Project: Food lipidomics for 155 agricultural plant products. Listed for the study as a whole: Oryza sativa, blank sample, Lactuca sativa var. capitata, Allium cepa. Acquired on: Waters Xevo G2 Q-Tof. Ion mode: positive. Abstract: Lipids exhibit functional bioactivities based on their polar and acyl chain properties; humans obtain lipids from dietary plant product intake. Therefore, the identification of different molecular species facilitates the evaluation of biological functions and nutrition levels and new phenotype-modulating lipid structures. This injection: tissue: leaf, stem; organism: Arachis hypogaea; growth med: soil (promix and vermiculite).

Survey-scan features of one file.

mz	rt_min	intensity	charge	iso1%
798.655	5.36	5.3e2	-	-
190.956	5.36	5.2e2	-	-
778.541	5.36	4.3e2	-	-
782.555	5.39	1.9e3	-	-
391.280	5.39	1.4e3	-	-
829.673	5.39	1.4e3	-	-
790.634	5.39	1.2e3	-	-
688.484	5.39	1.0e3	-	-
171.147	5.39	7.3e2	-	-
672.420	5.39	4.3e2	-	-
774.604	5.39	3.3e2	-	-
577.526	5.44	1.2e3	-	-
567.421	5.44	9.8e2	-	-
597.468	5.44	9.2e2	-	-
1011.613	5.44	9.1e2	-	-
785.586	5.44	8.4e2	-	-
782.578	5.47	1.8e3	-	-
991.604	5.47	1.7e3	-	-
780.549	5.47	1.4e3	-	-
597.434	5.47	1.3e3	-	-
816.640	5.47	1.3e3	1	56
170.132	5.47	8.3e2	-	-
781.563	5.47	7.5e2	-	-
810.665	5.47	7.0e2	-	-
715.495	5.47	5.1e2	-	-
717.531	5.47	3.8e2	-	-
674.478	5.47	3.8e2	-	-
573.481	5.47	3.7e2	-	-
691.508	5.50	1.9e3	-	-
1019.778	5.50	1.7e3	-	-
993.633	5.50	5.9e2	-	-
762.595	5.50	4.5e2	-	-
543.501	5.50	3.8e2	-	-
1564.975	5.54	3.3e2	-	-
716.523	5.57	1.1e3	-	-
1566.001	5.57	9.0e2	-	-
427.371	5.57	8.9e2	-	-
568.426	5.62	1.1e3	-	-
816.666	5.62	8.6e2	-	-
812.629	5.62	4.0e2	-	-
